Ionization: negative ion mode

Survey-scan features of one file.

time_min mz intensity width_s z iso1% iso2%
6.00 556.068 7.2e1 5 - - -
6.00 591.022 6.2e1 10 - - -
6.00 975.213 5.4e1 5 - - -
6.00 529.024 5.4e1 8 - - -
6.00 479.114 2.9e2 7 - - -
6.00 480.108 1.4e2 7 - - -
6.00 953.226 1.3e2 5 1 44 41
6.01 492.100 1.5e3 9 1 22 19
6.01 575.027 2.9e2 7 - - -
6.01 1006.145 7.9e1 4 1 60 53
6.01 577.026 6.2e1 4 - - -
6.02 353.101 4.6e1 7 1 31 -
6.03 495.102 6.1e1 6 - - -
6.05 547.040 5.0e1 5 - - -
6.05 495.110 5.7e1 9 - - -
6.20 592.177 7.3e1 18 - - -
6.30 519.317 9.9e1 9 - - -
6.30 492.111 4.9e1 4 - - -
7.26 137.010 4.9e1 14 - - -
8.95 530.092 2.3e2 11 1 34 -
8.96 530.086 2.3e2 7 1 33 -
9.19 530.088 1.2e2 17 - - -
9.86 115.921 4.7e1 84 - - -
11.41 265.150 5.5e1 18 - - -
12.82 485.284 5.4e1 19 - - -
13.06 485.287 6.1e1 14 - - -
13.16 485.282 6.4e1 4 - - -
13.40 485.285 7.2e1 30 - - -
13.86 100.933 5.8e1 34 - - -
14.19 134.895 5.6e1 22 - - -
14.82 405.267 5.4e1 11 - - -
14.91 199.852 5.0e1 15 - - -
15.00 325.188 4.7e1 6 - - -
15.02 200.859 4.9e1 12 - - -
15.10 293.183 4.6e1 26 - - -
15.20 117.925 6.8e1 5 - - -
15.24 199.851 8.0e1 5 - - -
15.24 144.923 4.9e1 29 - - -
15.28 117.928 8.5e1 66 - - -
15.30 134.895 8.9e1 63 - - -
15.32 216.855 4.9e1 18 - - -
15.37 116.925 3.9e2 127 - - -
15.39 216.852 4.8e1 8 - - -
15.47 200.858 7.3e1 21 - - -
15.48 125.930 5.0e1 47 - - -
15.49 216.857 5.6e1 12 - - -
15.55 199.853 9.8e1 54 - - -
15.57 134.896 8.5e1 26 - - -
15.80 112.986 4.7e1 14 - - -
15.82 355.157 6.2e1 5 - - -
15.94 405.271 1.4e2 55 - - -
15.95 117.926 7.7e1 9 - - -
15.95 112.987 4.9e1 4 - - -
15.96 467.318 1.6e2 6 - - -
15.96 125.932 4.6e1 5 - - -
15.97 468.315 6.0e1 5 - - -
15.98 101.934 5.3e1 28 - - -
16.12 112.985 6.6e1 11 - - -
16.13 199.852 9.3e1 18 - - -
16.15 117.925 7.0e1 24 - - -
16.18 200.858 1.2e2 60 - - -
16.31 683.510 2.2e2 13 1 51 -
16.32 741.429 5.6e1 2 - - -
16.34 199.852 8.8e1 28 - - -
16.43 572.432 3.7e2 14 1 41 -
16.45 495.315 2.0e2 5 1 39 6
16.45 423.327 6.3e1 5 - - -
16.54 523.342 7.7e1 6 1 37 -
16.57 200.859 1.0e2 11 - - -
16.59 451.320 7.4e2 4 1 36 8
16.62 467.355 5.5e1 5 - - -
16.67 805.625 5.1e1 15 1 50 -
16.91 437.342 4.2e2 4 1 31 -
16.92 199.852 6.7e1 15 - - -
16.95 113.927 4.7e1 78 - - -
16.99 791.496 1.2e2 3 1 46 -
17.02 234.820 5.6e1 12 - - -
17.03 495.345 1.1e2 4 - - -
17.04 437.341 6.3e1 7 - - -
17.05 101.932 5.6e1 62 - - -
17.06 465.333 1.6e3 3 1 32 9
17.06 115.916 4.7e2 170 - - -
17.06 134.893 2.8e2 51 - - -
17.06 200.858 1.4e2 50 - - -
17.07 100.932 2.6e2 149 - - -
17.07 199.851 1.4e2 4 - - -
17.08 479.319 1.9e2 3 1 33 -
17.08 405.269 1.6e2 75 - - -
17.08 218.824 5.8e1 18 - - -
17.10 234.820 7.2e1 22 - - -
17.10 699.499 4.7e1 5 1 47 -
17.14 805.624 6.4e1 20 - - -
17.16 481.333 3.7e2 6 1 39 -
17.19 451.355 5.0e2 3 1 37 -
17.21 405.271 1.5e2 6 - - -
17.23 805.616 6.6e1 10 - - -
17.27 669.521 1.9e2 7 1 52 -
17.28 669.528 1.7e2 5 1 57 -
17.28 113.926 4.7e1 12 - - -
17.29 199.851 9.9e1 25 - - -
17.32 112.985 1.3e2 96 - - -
17.34 405.271 1.7e2 4 1 28 -
17.42 697.519 6.5e1 6 1 51 -
17.42 465.341 5.4e1 9 - - -
17.43 699.503 6.1e1 13 - - -
17.45 467.320 6.8e1 7 - - -
17.47 113.927 5.3e1 22 - - -
17.49 819.530 7.8e1 3 - - -
17.50 234.823 5.9e1 7 - - -
17.53 136.892 1.2e2 49 - - -
17.54 805.623 6.6e1 20 - - -
17.54 135.895 4.9e1 10 - - -
17.56 234.819 5.8e1 11 - - -
17.60 669.492 1.2e2 6 1 51 -
17.60 123.904 7.4e1 5 - - -
17.60 125.901 6.3e1 4 - - -
17.61 114.936 6.3e1 5 - - -
17.61 132.870 5.4e1 8 - - -
17.62 144.924 6.7e1 45 - - -
17.63 405.268 2.3e2 35 1 25 -
17.67 805.619 6.2e1 7 1 62 -
17.69 406.266 5.7e1 3 - - -
17.73 697.485 2.5e2 5 1 50 -
17.82 190.889 1.0e3 2 - - -
17.82 110.941 5.0e2 2 - - -
17.82 102.911 4.2e2 2 - - -
17.82 114.940 2.5e2 3 - - -
17.82 148.900 2.4e2 2 - - -
17.82 332.789 1.8e2 2 - - -
17.83 180.862 6.6e2 2 - - -
17.83 178.865 5.5e2 2 - - -
17.83 136.871 4.7e2 3 - - -
17.83 138.869 3.6e2 2 - - -
17.83 134.875 3.5e2 2 - - -
17.83 172.833 3.2e2 4 - - -
17.83 184.862 2.0e2 3 - - -
17.83 174.832 1.5e2 5 - - -
17.83 140.868 1.5e2 2 - - -
17.83 685.584 8.7e1 4 - - -
17.83 170.833 5.8e2 4 - - -
17.83 168.836 4.3e2 3 - - -
17.84 102.949 1.0e2 5 - - -
17.84 115.920 9.7e1 3 - - -
17.84 117.930 5.5e1 5 - - -
17.86 208.830 6.3e1 5 - - -
17.87 116.926 2.2e2 6 - - -
17.87 241.797 1.4e2 4 - - -
17.87 161.850 6.1e1 6 - - -
17.88 201.801 2.7e2 4 - - -
17.88 134.894 1.8e2 2 - - -
17.88 193.816 1.5e2 2 - - -
17.88 158.847 1.3e2 2 - - -
17.88 269.741 9.3e1 3 - - -
17.88 198.815 7.1e1 3 - - -
17.88 267.743 6.4e1 2 - - -
17.89 164.836 3.1e2 4 - - -
17.89 178.836 7.0e1 2 - - -
17.89 141.869 6.1e1 5 - - -
17.90 125.873 1.6e2 6 - - -
17.90 126.882 9.0e1 8 - - -
17.90 163.846 5.3e1 9 - - -
17.90 187.862 4.6e1 3 - - -
17.91 127.871 1.2e2 7 - - -
17.92 297.823 5.4e1 5 - - -
17.92 128.879 5.1e1 9 - - -
17.93 252.829 5.4e1 5 - - -
17.94 253.837 5.7e1 7 - - -
17.95 136.910 7.2e1 8 - - -
17.95 453.783 5.2e1 3 - - -
17.95 420.788 4.7e1 6 - - -
17.96 180.898 8.5e1 8 - - -
17.96 420.778 4.7e1 5 - - -
17.97 469.781 5.9e1 5 - - -
17.98 173.873 8.6e1 5 - - -
17.98 352.854 6.8e1 15 - - -
17.98 174.875 5.6e1 6 - - -
17.99 218.869 6.0e1 16 - - -
18.00 146.938 1.3e2 16 - - -
18.00 218.866 6.6e1 5 - - -
18.00 541.713 4.9e1 9 - - -
18.00 379.788 4.7e1 13 - - -
18.00 145.931 4.6e1 10 - - -
18.00 262.858 9.6e1 7 - - -
18.00 173.871 8.9e1 15 - - -
18.01 102.949 1.4e2 20 - - -
18.02 570.712 7.7e1 5 - - -
18.02 453.785 6.6e1 3 - - -
18.02 174.878 5.2e1 17 - - -
18.04 307.856 1.2e2 15 - - -
18.05 190.927 1.3e2 18 - - -
18.05 334.797 5.7e1 5 - - -
18.07 716.626 4.6e1 6 - - -
18.11 570.705 5.8e1 9 1 31 -
18.22 217.865 5.1e1 3 - - -
18.31 190.926 6.1e1 8 - - -
18.31 307.854 4.9e1 4 - - -
18.45 137.009 5.9e1 81 - - -
